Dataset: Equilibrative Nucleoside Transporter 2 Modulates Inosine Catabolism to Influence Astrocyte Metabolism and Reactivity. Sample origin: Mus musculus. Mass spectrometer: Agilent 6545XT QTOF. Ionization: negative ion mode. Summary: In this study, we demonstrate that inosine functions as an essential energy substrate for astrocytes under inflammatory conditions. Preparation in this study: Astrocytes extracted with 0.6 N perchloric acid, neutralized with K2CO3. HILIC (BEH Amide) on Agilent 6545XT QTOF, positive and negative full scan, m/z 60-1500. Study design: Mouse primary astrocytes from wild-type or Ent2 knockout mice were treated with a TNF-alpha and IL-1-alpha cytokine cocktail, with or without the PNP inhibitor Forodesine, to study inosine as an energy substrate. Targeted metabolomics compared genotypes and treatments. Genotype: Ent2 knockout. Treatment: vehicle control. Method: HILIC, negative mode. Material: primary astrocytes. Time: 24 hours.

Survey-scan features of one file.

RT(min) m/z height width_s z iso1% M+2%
4.70 225.1 2.5e3 5 - - -
4.70 160.1 8.2e2 4 - - -
4.70 116.0 3.8e2 5 - - -
4.82 386.0 1.3e3 3 - - -
4.84 157.0 7.5e2 24 - - -
4.85 81.0 2.3e3 4 - - -
4.86 79.0 2.9e3 4 - - -
4.98 61.0 4.6e2 22 - - -
5.01 346.1 2.8e3 3 1 14 -
5.10 606.1 1.2e4 3 1 14 -
5.10 644.0 1.1e3 3 - - -
5.10 628.1 4.2e2 3 - - -
5.10 121.0 1.9e3 7 - - -
5.10 80.0 9.7e2 4 - - -
5.10 165.0 3.8e2 7 - - -
5.11 97.0 6.6e3 3 - - -
5.11 662.1 1.3e3 4 - - -
5.11 540.1 7.9e2 4 - - -
5.11 190.0 4.5e2 4 - - -
5.12 85.0 4.3e2 14 - - -
5.15 333.1 1.2e3 4 - - -
5.16 197.0 5.5e2 20 - - -
5.18 157.0 5.9e2 5 - - -
5.18 136.9 3.9e2 23 - - -
5.20 173.0 1.4e3 7 - - -
5.20 154.9 1.2e3 20 - - -
5.21 95.0 1.0e3 35 - - -
5.22 487.1 7.3e2 3 - - -
5.24 323.0 6.4e3 3 1 9 -
5.24 77.0 1.3e3 11 - - -
5.25 79.0 5.7e4 3 - - -
5.25 121.0 2.5e3 10 - - -
5.25 97.0 1.2e3 3 - - -
5.25 190.0 7.1e2 5 - - -
5.25 63.0 6.0e2 2 - - -
5.25 232.0 5.7e2 4 - - -
5.25 401.0 5.1e2 2 - - -
5.25 421.1 4.6e2 2 - - -
5.25 146.0 3.4e3 4 1 13 -
5.25 210.0 2.4e3 2 - - -
5.25 248.0 9.9e2 4 - - -
5.25 303.1 7.0e2 2 - - -
5.26 524.1 1.4e3 2 - - -
5.27 85.0 3.0e3 1 - - -
5.29 77.0 4.3e3 45 1 8 -
5.29 129.0 6.2e2 3 - - -
5.29 136.9 5.1e2 5 - - -
5.30 173.0 1.3e3 6 - - -
5.30 197.0 7.0e2 3 - - -
5.30 134.0 3.8e2 5 - - -
5.32 445.1 2.1e3 3 - - -
5.33 565.0 9.2e2 4 - - -
5.34 347.0 1.3e4 3 1 8 -
5.35 385.0 8.8e2 3 - - -
5.36 154.9 1.2e3 6 - - -
5.37 141.0 5.4e2 6 - - -
5.39 165.0 5.5e2 3 - - -
5.42 512.8 6.8e2 4 - - -
5.42 234.9 5.2e2 9 - - -
5.42 314.9 4.8e2 7 - - -
5.42 154.0 4.2e2 3 - - -
5.42 526.8 4.1e2 6 - - -
5.43 176.9 1.1e4 6 - - -
5.43 236.9 6.0e3 4 - - -
5.43 292.9 5.4e3 5 - - -
5.43 63.0 3.3e3 8 - - -
5.43 278.9 2.9e3 7 - - -
5.43 156.9 1.8e3 5 - - -
5.43 254.9 1.6e3 4 - - -
5.43 232.9 1.3e3 10 - - -
5.43 216.9 9.2e2 7 - - -
5.43 428.9 8.9e2 7 - - -
5.44 79.0 6.1e5 9 1 0 -
5.44 97.0 2.0e5 5 - - -
5.44 194.9 2.3e4 5 - - -
5.44 414.8 2.3e3 4 - - -
5.44 174.9 1.9e3 5 - - -
5.44 390.9 1.5e3 5 - - -
5.44 330.9 1.2e3 7 - - -
5.44 354.1 1.2e3 3 - - -
5.44 334.9 1.2e3 5 - - -
5.44 158.9 9.5e2 5 - - -
5.44 99.0 7.7e2 7 - - -
5.44 488.9 6.8e2 5 - - -
5.44 296.9 6.7e2 7 - - -
5.44 314.9 6.5e2 7 - - -
5.44 260.9 5.1e2 7 - - -
5.44 412.9 4.4e2 7 - - -
5.44 181.0 4.4e2 6 - - -
5.45 316.9 8.4e2 3 - - -
5.45 199.0 5.9e2 6 - - -
5.45 259.0 4.2e2 3 - - -
5.45 250.0 4.6e2 2 - - -
5.47 426.0 3.3e4 3 1 7 1
5.48 524.0 5.9e2 3 - - -
5.50 322.0 1.3e3 3 - - -
5.52 178.9 5.7e2 10 - - -
5.54 167.0 3.6e3 3 - - -
5.55 140.0 5.7e3 4 - - -
5.55 238.0 5.5e2 3 - - -
